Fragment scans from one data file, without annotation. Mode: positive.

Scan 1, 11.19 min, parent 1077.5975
778.610:100 837.689:82 654.613:78 86.097:14 600.574:10 298.048:10 84.042:9 488.971:9 609.490:8

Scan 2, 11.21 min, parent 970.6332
850.674:100 474.916:4 427.380:4 532.292:4 537.653:4 76.078:4

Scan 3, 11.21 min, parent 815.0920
184.073:100 86.096:2

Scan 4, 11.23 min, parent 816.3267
184.073:100 185.077:6 86.096:2

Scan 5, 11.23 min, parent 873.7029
184.073:100 689.645:53 186.078:18 185.078:17 264.269:7 630.618:3 265.254:2 689.538:2 772.708:2 651.151:2 227.155:2 86.101:2 154.956:2

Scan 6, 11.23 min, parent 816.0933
184.073:100 185.077:3 86.096:2

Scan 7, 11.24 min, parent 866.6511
866.645:100 683.595:34 146.982:24 859.368:21 152.129:18 436.109:17 508.976:16 229.903:14 87.074:14 191.793:13

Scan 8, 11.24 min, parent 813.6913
184.073:100 265.271:28 264.268:26 266.275:15 633.632:5 581.752:5 581.646:4 190.935:4 108.023:3 94.121:3 192.149:3

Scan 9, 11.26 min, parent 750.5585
88.112:100 709.377:4 102.128:3 201.983:2 432.204:2 503.995:2 161.095:2 68.100:2

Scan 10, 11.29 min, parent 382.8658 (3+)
284.889:100 164.930:69 266.878:41 262.907:16 142.948:9 244.896:6 364.855:4 346.845:3 382.866:1

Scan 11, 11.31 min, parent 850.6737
850.675:100 164.009:5 735.731:5 120.966:5 481.796:5 824.971:5 492.866:5 612.619:4

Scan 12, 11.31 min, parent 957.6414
837.676:100 778.603:79 654.618:58 542.820:17 581.137:16 215.900:16 203.938:15

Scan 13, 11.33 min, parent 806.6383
195.036:100 612.608:47 264.269:29 786.965:8 367.857:7 532.331:7 116.967:7 300.129:7 87.925:7 276.902:6 257.018:6 121.847:6 150.062:6 63.070:5

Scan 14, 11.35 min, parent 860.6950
860.696:100 184.073:9 833.377:5 615.526:5 80.088:4 92.948:4 74.968:4 80.891:3

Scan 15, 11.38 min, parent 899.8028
88.112:100 264.268:35 614.617:9 184.073:7 632.627:7 794.692:5 546.922:5 327.067:5 103.892:4

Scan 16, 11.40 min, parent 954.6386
834.680:100 740.829:2 409.795:2 351.039:2 370.149:2 250.156:2 749.970:2 135.034:2 80.898:2

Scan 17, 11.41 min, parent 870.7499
184.073:100 264.268:6 632.633:3 794.680:2 86.097:1 125.000:1

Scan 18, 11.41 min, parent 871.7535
184.073:100 185.077:10 264.269:9 633.638:2 265.271:2 735.983:2 411.763:2 177.924:2 261.219:1 66.073:1

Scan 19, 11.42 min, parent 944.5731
846.598:100 840.653:7 622.050:6 256.122:6 786.532:6 310.359:5 251.021:5 103.893:5

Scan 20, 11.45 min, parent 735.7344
88.112:100 184.074:9 647.493:6 281.520:6 232.709:5 54.780:5 82.436:5 65.302:4 60.277:4

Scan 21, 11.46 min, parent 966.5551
846.598:100 541.503:9 404.167:8 175.975:8 275.833:7 84.891:7

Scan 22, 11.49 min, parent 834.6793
834.681:100 184.074:6 772.048:4 403.659:4 67.972:3 112.127:3

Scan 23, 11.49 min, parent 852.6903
852.691:100 711.626:17 425.401:5 96.017:2 96.039:2

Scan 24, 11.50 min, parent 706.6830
59.061:100 576.980:7 546.063:7 505.790:7 631.530:6 257.214:6 579.444:6 400.111:6 325.052:6 151.030:6 107.062:6 181.162:6 54.945:5

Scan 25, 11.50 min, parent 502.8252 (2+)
386.837:100 404.848:74 284.889:61 88.112:25 164.930:22 368.827:20 266.878:15 306.872:13 91.375:8 382.865:3 432.307:2 833.368:2 225.938:2 320.063:2 460.004:2 93.867:2 300.298:2 134.578:2

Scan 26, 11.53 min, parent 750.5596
88.112:100 102.128:3 597.155:2 277.163:2 179.086:2 183.978:2 121.860:1 174.803:1 285.126:1 74.913:1

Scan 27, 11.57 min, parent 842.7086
264.268:100 184.073:48 644.630:45 662.643:9 252.269:7 590.875:6 282.278:6 278.282:6 236.996:5 94.008:5 185.075:5

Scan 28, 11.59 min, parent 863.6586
863.657:100 497.308:18 184.072:4 720.499:3 197.842:3

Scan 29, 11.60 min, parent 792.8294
88.112:100 705.716:20 381.684:6 444.758:6 555.559:6 336.932:6 716.988:6 208.931:5 565.761:5 709.086:5 684.491:5 59.049:4 55.978:4

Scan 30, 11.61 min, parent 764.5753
102.128:100 59.061:7 351.122:5 102.866:5

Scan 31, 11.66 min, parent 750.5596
88.112:100 709.381:2 412.223:2 586.120:2 268.741:2 181.087:2 245.771:2 647.357:2

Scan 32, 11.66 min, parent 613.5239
143.016:100 55.018:17 89.006:10 115.021:6 65.003:4 118.863:4 59.023:3

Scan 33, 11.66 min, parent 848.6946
848.695:100 184.073:17 658.288:12 325.064:11 73.989:10 175.196:9

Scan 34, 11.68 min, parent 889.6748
889.682:100 495.293:16 703.569:12 155.126:11 288.136:10 199.874:9 108.146:9

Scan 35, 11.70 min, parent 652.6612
635.652:100 60.045:7 285.294:6 453.884:6 537.396:6 373.236:5 174.130:5 59.049:5 268.925:5 54.073:4

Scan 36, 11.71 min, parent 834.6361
164.008:100 791.583:41 300.279:24 441.234:23 184.074:22 259.074:22 233.154:21 215.760:19 255.063:19

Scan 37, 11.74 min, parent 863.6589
863.657:100 80.945:7 612.110:7 446.535:7 432.862:7 517.188:7 394.235:6 127.035:6 445.376:6 204.065:6 76.066:6 99.890:6 123.863:6

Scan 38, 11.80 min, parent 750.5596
88.112:100 609.047:2 287.850:2 350.341:2 541.062:2 59.049:2 54.969:1 53.991:1

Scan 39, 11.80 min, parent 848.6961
848.693:100 498.142:11 437.675:10 184.073:10 136.041:9 99.029:8

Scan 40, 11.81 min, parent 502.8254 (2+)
386.837:100 404.847:80 284.889:62 164.930:29 88.112:26 368.827:22 266.877:13 306.871:11 91.367:3 262.908:3 288.860:2 854.376:2 642.529:2 474.100:2 85.300:2 238.337:2 215.189:2 274.980:2

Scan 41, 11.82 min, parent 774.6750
184.073:100 59.049:5 575.621:4 580.643:4 160.981:3 157.858:3 61.008:3

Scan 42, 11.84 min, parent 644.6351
262.253:100 89.060:42 133.085:33 177.112:19 280.264:17 459.281:9 250.253:9 264.267:8 276.268:6 135.171:5 104.078:4 54.914:4 53.044:3

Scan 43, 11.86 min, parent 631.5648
631.566:100 143.016:14 368.709:8 558.969:7 50.060:6

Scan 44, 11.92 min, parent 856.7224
264.269:100 184.073:78 658.649:49 646.649:23 292.301:21 676.660:10 468.694:6 107.003:5

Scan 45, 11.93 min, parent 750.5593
88.112:100 486.896:2 118.619:2 160.698:2 118.505:2 66.203:2 69.938:2 59.404:2 71.140:2

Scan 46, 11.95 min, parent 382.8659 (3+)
284.889:100 164.930:66 266.878:45 262.907:19 142.948:9 364.854:6 244.896:6 346.844:5 382.866:3

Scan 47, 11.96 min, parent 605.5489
605.548:100 455.550:4 186.094:4 58.985:3

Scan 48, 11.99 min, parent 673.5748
673.576:100 283.150:11 207.100:9 59.049:6 553.671:6 217.200:5 255.215:5 391.040:5 173.129:5 76.076:4

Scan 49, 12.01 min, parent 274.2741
274.274:100 91.367:2 182.778:1

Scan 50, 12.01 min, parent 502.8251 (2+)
386.837:100 404.848:87 284.889:64 88.112:31 164.930:26 368.826:24 266.879:20 306.871:15 91.375:10 264.268:3 489.265:2 655.222:2 573.354:2 180.709:2 529.067:2 118.423:2 250.890:2 123.582:2

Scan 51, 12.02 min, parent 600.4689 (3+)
404.848:100 415.254:48 386.838:23 133.085:19 177.112:13 600.471:12 284.890:5 1677.316:4 904.789:4 404.903:4 552.386:4 838.144:3 450.628:3 502.817:3 500.717:3 296.873:3 307.654:3 273.108:3

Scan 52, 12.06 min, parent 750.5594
88.112:100 541.125:2 201.998:2 65.031:2 146.823:2 63.959:2

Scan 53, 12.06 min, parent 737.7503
88.112:100 264.270:2 248.153:1 524.005:1

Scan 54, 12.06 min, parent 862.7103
862.712:100 133.162:3 184.073:3 241.225:3

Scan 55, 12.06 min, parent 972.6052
874.628:100 815.854:3 229.815:3 87.923:3 542.079:3 213.829:3

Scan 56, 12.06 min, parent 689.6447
689.649:100 81.070:15 89.059:14 133.086:13 95.086:11 109.101:9 71.086:9 311.079:8 412.420:7 121.102:7 501.002:7 83.085:6 188.109:6 67.055:6

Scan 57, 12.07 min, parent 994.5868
874.628:100 994.575:12 874.470:5 528.426:3 142.098:3 155.167:3 328.201:3 241.206:3 143.954:3 174.092:3 69.952:2

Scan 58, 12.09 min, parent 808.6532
195.036:100 264.268:30 614.619:28 116.968:9 209.984:5 633.207:5 622.408:5 267.127:4 57.077:3

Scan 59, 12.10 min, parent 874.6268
184.073:100 874.632:73 185.077:17 514.922:4 223.997:4 87.923:3

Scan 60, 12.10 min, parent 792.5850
142.948:100 672.625:61 339.312:9 571.247:9 547.284:8 196.932:8 659.520:8 180.833:7 213.018:7

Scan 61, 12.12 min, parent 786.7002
88.112:100 184.074:11 91.375:8 520.357:3 194.597:3 99.285:2 123.673:2 72.117:2 92.176:2 105.678:2 68.418:2 57.162:2

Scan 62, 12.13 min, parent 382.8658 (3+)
284.889:100 164.930:67 266.878:43 262.907:18 142.948:8 244.897:7 364.856:6 346.844:4 91.367:4 382.866:1

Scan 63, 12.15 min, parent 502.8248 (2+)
386.837:100 404.848:75 284.889:61 88.112:23 368.827:22 164.930:22 266.878:16 306.872:12 386.786:3 382.868:3 262.908:2 264.268:2 364.851:2 284.763:2 162.596:2 264.763:2 363.049:2 764.629:2

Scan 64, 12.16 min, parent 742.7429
528.778:100 546.788:65 510.769:41 426.832:14 630.838:8 89.117:8 227.139:7 74.995:7 55.050:7 86.973:6

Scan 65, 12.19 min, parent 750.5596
88.112:100 576.740:2 714.934:2 572.803:2 246.918:2 645.614:2 113.990:2 54.027:1

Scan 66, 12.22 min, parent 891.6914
891.690:100 497.310:11 177.881:4 738.095:4 401.203:4 404.415:4 443.695:4

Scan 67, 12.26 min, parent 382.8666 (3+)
284.889:100 164.930:69 266.878:44 262.907:21 142.948:8 346.843:5 244.897:4 364.855:4 382.866:3

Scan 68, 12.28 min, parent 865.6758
865.674:100 497.307:6 830.428:6 608.774:5 166.858:5 547.978:5 120.940:4 77.929:4

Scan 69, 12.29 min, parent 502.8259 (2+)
386.837:100 404.848:78 284.889:60 164.930:27 368.827:19 88.112:19 266.878:18 306.871:10 91.375:7 404.902:2 382.866:2 288.859:2 262.907:2 153.772:2 170.851:2 264.265:2 251.161:2 138.391:2

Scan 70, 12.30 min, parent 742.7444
528.777:100 546.788:55 510.767:36 426.828:11 433.522:8 282.220:8 456.815:8 256.292:7 59.050:7 54.976:6

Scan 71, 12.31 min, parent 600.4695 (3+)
404.848:100 386.837:32 415.254:30 133.086:18 177.112:10 600.470:5 284.889:4 266.880:4 716.870:3 850.135:3 221.138:3 333.033:2 175.224:2 164.930:2 143.176:1

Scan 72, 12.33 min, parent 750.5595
88.112:100 341.576:2 143.778:2 218.641:2 102.760:2 183.430:2 60.314:2 68.479:2

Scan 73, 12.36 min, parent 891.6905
891.685:100 128.142:10 628.109:10 162.809:7 304.280:7

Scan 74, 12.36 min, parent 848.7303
848.727:100 180.102:44 128.082:5 148.743:4 79.815:4 128.275:4 63.459:4 101.677:4 149.559:4 85.755:4 187.460:4

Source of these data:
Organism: Homo sapiens
Instrument: Thermo Q Exactive Orbitrap
Preparation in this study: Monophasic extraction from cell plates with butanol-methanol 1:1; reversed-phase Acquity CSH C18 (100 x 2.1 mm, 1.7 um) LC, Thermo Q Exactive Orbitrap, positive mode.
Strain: 22Rv1
Extract: butanol-methanol 1:1
Genotype: THEM6 knockout 1 (CRISPR)
Material: prostate cancer cells
Run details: condition: 22rv1_T6_KO1
Study: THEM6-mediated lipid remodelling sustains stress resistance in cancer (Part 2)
